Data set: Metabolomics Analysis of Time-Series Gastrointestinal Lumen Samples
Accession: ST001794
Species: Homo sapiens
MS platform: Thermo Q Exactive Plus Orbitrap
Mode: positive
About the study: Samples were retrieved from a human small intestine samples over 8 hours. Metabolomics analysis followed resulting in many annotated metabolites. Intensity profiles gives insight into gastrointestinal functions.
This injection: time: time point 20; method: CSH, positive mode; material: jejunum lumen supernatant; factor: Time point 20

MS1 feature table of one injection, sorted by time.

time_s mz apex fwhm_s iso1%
264 435.3964 2.6e5 3 -
264 444.4066 2.3e5 4 39
264 442.3557 1.5e5 3 -
264 159.0272 1.2e5 8 -
264 412.3206 9.3e4 2 -
264 390.3382 3.1e5 4 38
264 196.1567 8.8e4 11 -
265 198.1814 2.9e5 3 21
265 354.8961 1.0e5 4 -
265 549.4731 8.8e4 3 -
267 731.5963 3.2e5 3 65
267 485.3045 1.1e5 5 -
267 736.5509 9.4e4 2 -
267 405.3354 9.3e4 4 -
267 441.3357 1.7e5 3 26
268 469.3307 5.2e5 10 30
268 457.3096 1.7e5 2 -
268 214.0368 3.2e5 5 -
268 214.0646 1.1e5 5 -
268 478.8453 1.0e5 5 -
269 214.0561 1.0e5 4 -
269 535.4573 8.9e4 11 -
269 159.0272 1.2e5 5 -
269 432.2402 8.7e4 3 -
270 462.1485 3.4e5 4 41
270 252.0468 2.2e5 24 -
270 196.1810 1.6e5 9 -
270 414.8698 1.4e5 5 -
271 198.1968 1.3e5 6 -
271 140.9980 9.6e4 27 -
273 214.1506 5.8e5 7 -
273 570.5494 1.7e5 3 -
273 200.1928 1.7e5 21 -
273 214.0748 4.7e5 71 -
273 142.0044 3.4e5 13 -
273 214.1096 2.4e5 9 -
273 164.9307 9.1e4 17 -
273 847.6063 1.0e5 2 -
274 213.2285 1.7e5 5 -
275 714.5695 3.1e5 3 43
275 158.0200 9.7e4 10 -
275 736.5515 9.4e4 3 -
275 531.4102 5.5e5 4 34
275 731.5959 1.1e5 4 42
276 576.4679 2.6e5 3 47
276 456.8580 1.2e5 11 -
276 632.5305 1.5e5 4 -
276 618.5151 1.4e5 3 -
277 218.9207 2.0e5 39 -
277 214.1131 1.6e5 4 -
277 354.8957 1.4e5 2 -
277 173.0792 1.3e5 11 -
277 213.2329 1.1e5 3 -
277 214.9533 9.5e4 3 -
278 410.8578 1.2e5 16 -
278 626.3511 9.4e4 8 -
278 260.1522 8.7e4 10 -
279 196.1196 1.1e5 20 -
279 198.1966 1.3e5 10 -
280 196.1803 1.6e5 11 -
280 142.0044 3.8e5 31 -
280 430.2453 2.4e5 18 -
280 450.3597 1.1e5 5 -
281 211.1944 1.2e5 7 -
281 232.1152 9.6e4 9 -
281 214.0368 3.7e5 4 -
281 214.1097 3.2e5 31 -
281 368.3901 1.1e5 3 -
282 225.2101 2.1e5 44 -
282 755.5594 2.0e5 6 53
282 717.5936 5.2e5 6 66
282 339.2907 1.3e5 3 -
283 196.1807 1.8e5 14 -
283 739.5748 1.0e5 4 -
283 214.0714 2.6e5 57 -
283 214.1166 1.1e5 3 -
284 214.1512 3.6e5 5 -
284 978.7649 1.7e5 5 78
284 984.7228 1.5e5 7 -
284 214.0321 5.7e5 5 -
284 513.5094 1.9e5 15 -
285 198.1785 2.3e5 4 -
285 534.8747 2.0e5 29 -
285 983.7202 1.9e5 6 -
285 159.0272 1.3e5 13 -
286 214.1446 3.7e5 4 -
286 810.6131 1.3e5 3 67
286 214.0641 1.2e5 8 -
287 320.2574 3.4e5 47 21
287 258.1508 1.5e5 14 -
287 214.1205 1.2e5 6 -
287 214.0590 8.8e4 9 -
287 415.2742 2.4e5 33 -
287 804.5498 1.6e5 16 -
287 416.3750 1.4e5 5 -
287 614.4113 1.2e5 5 -
288 198.9577 9.3e4 6 -
288 140.9979 1.0e5 15 -
289 803.5470 2.8e5 29 -
289 336.2522 1.7e5 37 -
289 217.1057 1.6e5 20 -
289 466.8870 2.0e5 43 -
289 214.9577 1.5e5 4 -
289 213.2288 1.5e5 4 -
289 294.9401 2.4e5 44 -
289 196.2202 1.1e5 16 -
290 214.0715 2.5e5 6 -
290 198.1784 2.2e5 2 -
291 196.1622 1.6e5 12 -
291 556.8624 1.0e5 4 -
291 420.8867 3.3e5 44 -
291 422.3282 1.3e5 13 -
292 216.9235 5.0e5 45 -
292 210.0592 1.2e5 20 -
292 138.0920 8.9e4 6 -
292 214.0647 1.4e5 6 -
292 304.2624 1.2e5 4 -
293 214.0294 2.8e5 5 -
293 158.0198 1.1e5 3 -
293 430.9155 5.2e5 45 -
293 862.6296 1.3e5 4 -
293 284.9114 9.7e4 6 -
293 217.0988 9.0e4 15 -
294 494.4131 1.6e5 11 -
294 398.8992 1.6e5 26 26
294 738.5519 3.1e5 4 60
294 540.8918 2.9e5 45 -
294 755.5594 2.6e5 4 39
294 698.5597 1.4e5 3 -
294 534.4540 1.0e5 2 -
294 676.8665 9.5e4 5 -
294 397.3805 9.3e4 7 -
295 158.9647 2.5e5 45 -
295 278.8944 2.1e5 44 -
295 359.3282 1.9e5 5 -
295 196.1809 1.7e5 11 -
295 158.0353 1.2e5 33 -
295 422.8837 1.0e5 10 -
295 198.1347 8.8e4 4 -
295 170.1181 8.8e4 5 -
295 716.5703 4.7e5 4 35
295 356.9108 3.5e5 44 -
295 140.0688 2.6e5 7 -
295 236.1685 2.6e5 10 -
295 341.3178 2.0e5 10 -
295 480.3974 1.9e5 19 -
295 239.2257 1.6e5 8 -
295 294.2441 1.3e5 18 -
295 549.3966 1.3e5 2 -
295 342.8700 1.2e5 2 -
295 381.2997 1.0e5 7 -
295 395.3686 9.5e4 2 -
295 655.5284 8.7e4 3 -
296 144.1389 9.7e4 3 -
296 424.8983 2.1e5 45 -
296 346.8823 1.7e5 12 -
296 196.1599 1.7e5 91 -
296 383.3648 1.3e5 7 -
296 196.1192 1.1e5 4 -
296 178.1345 9.7e4 3 -
296 160.0150 9.5e4 12 -
297 352.8991 2.7e5 44 -
297 507.4045 1.8e5 3 -
297 198.1966 1.4e5 4 -
297 524.8459 1.2e5 3 -
298 362.9278 5.5e5 44 -
298 450.3595 1.2e5 4 -
298 460.2712 9.4e4 9 -
298 608.8792 2.0e5 20 -
298 196.1821 1.3e5 5 -
298 281.2683 1.3e5 3 -
299 488.8745 2.4e5 41 -
299 196.1213 1.1e5 7 -
299 237.0771 1.2e5 5 -
299 530.8627 1.4e5 12 -
299 243.9427 1.0e5 5 -
300 220.9352 2.9e5 45 -
300 214.0679 1.8e5 14 -
300 214.1163 1.4e5 14 -
300 196.2221 9.8e4 8 -
300 214.0616 9.7e4 5 -
300 412.8553 9.3e4 2 -
300 128.9540 8.9e4 7 -
300 260.0948 8.7e4 3 -
300 603.4079 4.5e5 3 40
300 318.2418 2.4e5 11 -
300 598.4525 2.1e5 4 40
300 598.8503 1.5e5 15 -
300 626.4838 1.4e5 3 -
300 498.9031 1.2e5 9 -
300 144.9828 9.4e4 4 -
301 472.9040 3.0e5 43 -
301 1215.7742 2.2e5 3 79
301 1211.8208 1.1e5 2 -
301 252.0469 1.8e5 9 -
301 214.1130 1.8e5 10 -
301 580.4957 1.4e5 4 -
301 291.2442 1.1e5 10 -
302 1231.7471 2.1e5 5 59
302 535.4379 2.0e5 4 45
